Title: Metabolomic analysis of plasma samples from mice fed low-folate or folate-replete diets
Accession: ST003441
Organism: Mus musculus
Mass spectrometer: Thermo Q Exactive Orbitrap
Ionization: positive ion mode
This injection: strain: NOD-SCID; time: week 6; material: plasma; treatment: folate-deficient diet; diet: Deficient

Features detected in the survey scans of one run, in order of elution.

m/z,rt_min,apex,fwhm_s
384.221,19.29,6.9e4,90
213.094,19.31,2.1e5,17
233.915,19.31,1.9e5,106
235.913,19.31,1.8e5,107
240.142,19.31,7.6e4,86
212.127,19.33,7.1e4,102
173.137,19.37,8.7e4,94
405.199,19.39,3.2e5,69
202.922,19.39,1.7e5,70
129.066,19.39,6.9e4,103
413.266,19.39,5.7e4,47
212.016,19.41,1.0e5,19
296.051,19.43,7.2e4,70
126.103,19.45,2.7e5,265
218.949,19.45,8.4e4,70
251.000,19.45,7.1e4,109
166.975,19.47,1.1e5,66
128.071,19.47,8.9e4,108
173.117,19.49,1.0e5,107
125.107,19.49,9.9e4,105
164.930,19.49,6.9e4,70
105.954,19.49,6.6e4,108
212.076,19.49,6.4e4,16
202.068,19.49,6.3e4,61
186.944,19.53,1.5e5,70
212.012,19.53,1.3e5,40
462.146,19.53,6.7e4,101
185.127,19.53,5.8e4,62
168.069,19.57,5.2e5,21
194.118,19.57,2.2e5,98
422.866,19.57,6.8e4,63
86.060,19.59,1.2e5,110
139.018,19.59,6.6e4,70
151.112,19.59,6.0e4,102
212.164,19.59,5.8e4,38
212.176,19.61,1.4e5,53
164.067,19.61,9.0e4,74
128.082,19.61,6.8e4,105
383.217,19.63,2.9e5,107
803.408,19.63,7.7e4,21
212.085,19.65,3.1e5,77
378.874,19.65,7.3e4,70
170.118,19.65,7.1e4,97
136.950,19.65,6.9e4,68
428.275,19.65,6.2e4,44
208.154,19.65,6.1e4,94
82.014,19.65,6.0e4,55
390.877,19.65,5.9e4,68
213.123,19.65,5.9e4,29
290.087,19.65,5.7e4,15
178.123,19.67,6.7e4,74
109.101,19.69,1.6e5,116
257.149,19.69,1.4e5,94
212.015,19.69,1.3e5,13
84.044,19.69,8.8e4,113
126.066,19.69,6.8e4,98
239.139,19.71,5.1e5,96
212.106,19.71,3.1e5,95
212.078,19.71,8.1e4,30
396.915,19.71,6.9e4,53
256.983,19.71,6.5e4,53
300.885,19.71,5.9e4,41
194.085,19.73,3.9e5,83
123.040,19.73,1.8e5,78
304.899,19.73,9.1e4,53
121.028,19.73,5.7e4,38
274.944,19.75,1.7e5,55
296.926,19.75,1.6e5,68
375.937,19.75,1.4e5,49
154.044,19.75,1.0e5,114
257.968,19.75,8.6e4,30
217.107,19.77,1.1e5,105
119.090,19.77,7.6e4,86
406.202,19.77,7.3e4,68
236.073,19.79,3.2e5,66
212.103,19.79,2.9e5,36
261.121,19.79,1.2e5,53
174.001,19.79,8.9e4,40
360.864,19.79,6.3e4,57
241.154,19.81,1.5e5,106
226.180,19.81,8.6e4,81
154.086,19.81,5.8e4,40
212.013,19.83,1.3e5,9
193.134,19.83,1.2e5,96
375.902,19.83,6.1e4,26
211.169,19.83,5.7e4,68
235.080,19.85,5.4e5,67
352.921,19.85,1.4e5,44
382.876,19.85,7.9e4,46
434.334,19.85,6.4e4,109
251.047,19.85,6.2e4,32
445.164,19.87,3.9e5,56
212.174,19.87,1.1e5,13
143.040,19.90,2.8e5,84
198.001,19.90,1.5e5,68
393.290,19.90,6.0e4,98
119.040,19.92,9.2e4,50
143.082,19.92,5.8e4,32
104.071,19.94,3.0e5,81
351.937,19.94,2.0e5,40
97.991,19.94,1.4e5,67
297.960,19.94,1.2e5,52
438.841,19.94,1.2e5,63
274.932,19.94,1.2e5,28
74.096,19.94,1.1e5,266
171.138,19.94,9.1e4,110
149.060,19.94,8.6e4,110
278.903,19.94,7.6e4,44
203.053,19.94,7.5e4,56
102.091,19.94,7.0e4,113
218.936,19.94,6.6e4,50
400.885,19.94,6.1e4,45
318.938,19.94,5.9e4,43
208.155,19.94,5.9e4,6
172.097,19.94,5.8e4,81
142.098,19.94,5.7e4,81
352.909,19.94,5.7e4,16
112.087,19.96,7.1e5,18
374.903,19.96,3.6e5,56
152.047,19.96,2.9e5,120
193.095,19.96,1.9e5,49
452.880,19.96,1.6e5,44
311.944,19.96,1.3e5,45
378.900,19.96,1.0e5,29
446.167,19.96,8.3e4,43
96.957,19.96,6.4e4,60
97.040,19.96,6.2e4,105
353.207,19.96,6.2e4,68
137.096,19.96,6.1e4,79
99.055,19.96,5.7e4,56
186.124,19.98,1.4e5,259
74.060,19.98,1.2e5,113
273.960,19.98,8.6e4,30
274.994,19.98,8.3e4,46
1056.781,26.98,5.7e4,2
1092.154,27.01,6.2e4,2
1091.705,27.01,6.1e4,2
1092.918,27.09,6.4e4,2
1075.018,27.09,6.9e4,2
1064.801,27.11,6.2e4,1
1069.941,27.11,5.7e4,2
1091.659,27.12,6.2e4,1
1089.534,27.12,6.2e4,5
1094.217,27.12,6.0e4,2
1080.785,27.13,6.2e4,2
1077.896,27.13,6.2e4,3
1089.849,27.14,8.5e4,1
1033.196,27.14,6.1e4,2
1057.757,27.15,7.5e4,2
1080.969,27.17,5.7e4,1
1089.657,27.18,7.0e4,3
1029.101,27.18,5.8e4,2
1072.109,27.19,6.0e4,2
1087.783,27.20,6.5e4,1
1090.028,27.22,6.3e4,3
1045.729,27.22,6.1e4,1
1075.850,27.23,5.8e4,2
1090.264,27.24,6.0e4,2
1089.539,27.25,5.9e4,2
1034.607,27.28,6.0e4,2
1066.336,27.29,9.4e4,1
1097.400,27.29,6.6e4,2
1096.308,27.29,6.3e4,1
1090.581,27.29,5.7e4,2
1089.659,27.30,7.2e4,4
1092.031,27.30,5.9e4,5
1062.667,27.30,5.8e4,2
1081.094,27.30,5.6e4,1
1089.530,27.31,9.0e4,4
1081.715,27.32,7.9e4,2
1086.224,27.32,7.4e4,2
1089.157,27.33,7.9e4,2
1081.221,27.33,7.0e4,1
1090.283,27.36,6.1e4,1
1065.343,27.38,6.2e4,4
1092.410,27.39,7.5e4,3
1064.628,27.39,6.4e4,1
1056.031,27.39,6.0e4,2
1090.035,27.39,5.6e4,2
1092.161,27.39,7.7e4,3
1091.659,27.41,7.7e4,2
1047.967,27.42,6.0e4,3
1041.889,27.42,6.9e4,2
1092.145,27.43,6.8e4,2
1084.165,27.43,6.8e4,2
1077.793,27.44,6.6e4,1
1077.860,27.45,6.1e4,1
1051.703,27.45,6.0e4,2
1085.893,27.47,6.5e4,2
1060.898,27.48,6.9e4,2
1020.909,27.48,6.3e4,2
1091.408,27.49,1.3e5,4
1094.038,27.49,7.7e4,3
1037.228,27.49,6.7e4,2
1091.536,27.49,2.1e5,3
1054.753,27.49,6.8e4,3
1050.776,27.50,5.9e4,2
1091.789,27.50,1.1e5,4
1076.711,27.50,7.7e4,2
1081.132,27.50,5.7e4,2
1043.149,27.51,1.5e5,1
1089.155,27.51,1.1e5,3
1097.248,27.51,9.0e4,2
1097.776,27.51,7.4e4,2
1089.039,27.51,6.0e4,1
1091.908,27.51,1.6e5,4
1092.036,27.51,1.5e5,2
1088.387,27.51,6.0e4,4
1049.976,27.51,5.8e4,2
1073.925,27.52,1.1e5,3
1088.697,27.52,6.7e4,2
1091.784,27.52,1.6e5,5
1022.249,27.52,1.1e5,2
1089.905,27.53,1.3e5,3
1067.025,27.53,7.6e4,2
1021.105,27.53,6.9e4,2
1059.849,27.53,6.7e4,2
1050.148,27.53,6.6e4,4
1074.651,27.53,6.4e4,3
1032.016,27.53,5.9e4,2
1014.783,27.53,9.7e4,2
1098.811,27.53,7.0e4,2
1051.927,27.53,6.9e4,2
1095.651,27.53,6.6e4,2
1034.827,27.53,5.9e4,2
1089.781,27.54,1.5e5,9
1089.028,27.54,1.1e5,4
1041.838,27.54,9.1e4,3
1036.892,27.54,8.2e4,2
1061.100,27.54,6.5e4,2
1044.676,27.54,6.1e4,2
1014.372,27.54,5.8e4,2
1038.570,27.54,1.1e5,3
1062.128,27.54,8.2e4,2
1064.017,27.54,6.9e4,2
1054.017,27.54,6.9e4,2
1091.658,27.54,2.1e5,5
1092.280,27.54,1.8e5,2
1091.283,27.54,1.4e5,3
1049.885,27.54,1.3e5,2
1047.006,27.54,7.3e4,3
1046.720,27.54,6.6e4,5
1090.654,27.54,6.3e4,2
1089.405,27.55,2.9e5,4
1089.285,27.55,2.0e5,5
1084.781,27.55,7.9e4,3
1093.487,27.55,6.2e4,2
1092.029,27.55,1.5e5,3
1083.143,27.55,6.4e4,2
1052.001,27.56,7.4e4,2
1082.344,27.56,7.1e4,2
1034.521,27.56,6.4e4,2
1084.680,27.56,5.7e4,2
1092.158,27.56,1.2e5,3
1062.210,27.56,1.2e5,2
1045.231,27.56,1.2e5,3
1073.205,27.56,9.4e4,1
1042.421,27.56,8.5e4,2
1092.787,27.56,7.8e4,2
1029.026,27.56,5.9e4,2
1092.407,27.57,1.1e5,2
1031.019,27.57,7.7e4,4
1076.891,27.57,5.6e4,1
1080.003,27.57,1.3e5,2
1090.029,27.57,1.2e5,3
1073.475,27.57,1.1e5,3
1086.103,27.57,7.3e4,2
1033.756,27.57,6.5e4,3
1034.459,27.57,6.5e4,3
1076.243,27.57,6.4e4,2
1044.815,27.58,1.2e5,3
1034.718,27.58,1.0e5,1
1042.082,27.58,9.5e4,2
1090.277,27.58,9.3e4,1
1024.452,27.58,7.6e4,3
1077.101,27.58,7.6e4,3
1042.763,27.58,7.5e4,2
1084.091,27.58,6.6e4,3
1042.342,27.58,1.1e5,2
1070.487,27.58,7.2e4,3
1072.276,27.58,6.8e4,2
1089.656,27.58,2.4e5,4
1091.660,27.58,1.7e5,5
1067.883,27.58,1.3e5,1
1082.815,27.58,1.1e5,2
1045.353,27.58,9.0e4,2
1092.646,27.58,8.3e4,6
1063.436,27.58,8.2e4,3
1093.263,27.58,8.1e4,2
1083.914,27.59,9.6e4,1
1081.306,27.59,9.1e4,2
1058.843,27.59,7.8e4,2
1058.892,27.59,7.6e4,3
1066.413,27.59,7.3e4,3
1090.158,27.59,7.0e4,5
1033.934,27.59,6.7e4,3
1042.283,27.59,1.0e5,3
1085.139,27.59,9.5e4,3
1075.903,27.59,9.5e4,1
1070.907,27.59,9.4e4,2
1068.640,27.59,8.5e4,6
1069.170,27.60,7.3e4,2
1042.007,27.60,6.6e4,5
1070.008,27.60,6.3e4,2
1093.486,27.60,6.4e4,2
1085.480,27.61,6.0e4,3
1057.419,27.61,5.6e4,2
1097.783,27.61,1.2e5,2
1074.445,27.61,1.0e5,2
1091.534,27.61,9.9e4,3
1094.154,27.61,8.5e4,2
1074.628,27.61,8.2e4,3
1096.038,27.61,7.7e4,3
1085.203,27.61,6.2e4,3
1034.577,27.62,7.4e4,2
1082.280,27.62,7.0e4,2
1023.179,27.62,6.3e4,2
1035.904,27.62,6.3e4,3
1089.656,27.62,1.7e5,1
1086.094,27.62,8.9e4,2
1074.899,27.62,1.0e5,2
1071.140,27.62,7.5e4,2
1089.527,27.63,1.5e5,4
1032.680,27.63,1.1e5,4
1074.788,27.63,9.6e4,2
1098.484,27.63,6.6e4,4
1045.067,27.63,7.4e4,3
1034.457,27.63,6.1e4,2
1097.079,27.63,5.9e4,2
1075.090,27.64,9.1e4,2
1024.727,27.64,9.0e4,3
1014.918,27.64,7.9e4,2
1053.619,27.64,6.7e4,2
1094.532,27.64,6.9e4,3
1035.049,27.64,6.5e4,3
1045.885,27.64,6.4e4,1
1076.826,27.64,6.0e4,1
1068.230,27.65,6.4e4,3
1048.585,27.65,6.0e4,1
1019.488,27.65,5.7e4,3
1047.329,27.66,7.4e4,2
1050.150,27.66,7.0e4,2
1071.843,27.66,6.7e4,2
1075.031,27.66,7.3e4,2
1070.632,27.66,1.0e5,3
1074.662,27.67,6.1e4,2
1014.154,27.70,6.1e4,1
1002.303,27.70,7.8e4,2
1034.982,27.71,6.1e4,5
1059.526,27.71,5.7e4,2
1089.651,27.72,5.8e4,2
1089.279,27.73,5.8e4,3
1089.656,27.78,7.3e4,3
1086.809,27.78,6.0e4,2
1075.099,27.79,6.6e4,3
1035.130,27.81,7.3e4,2
1079.393,27.87,6.1e4,2
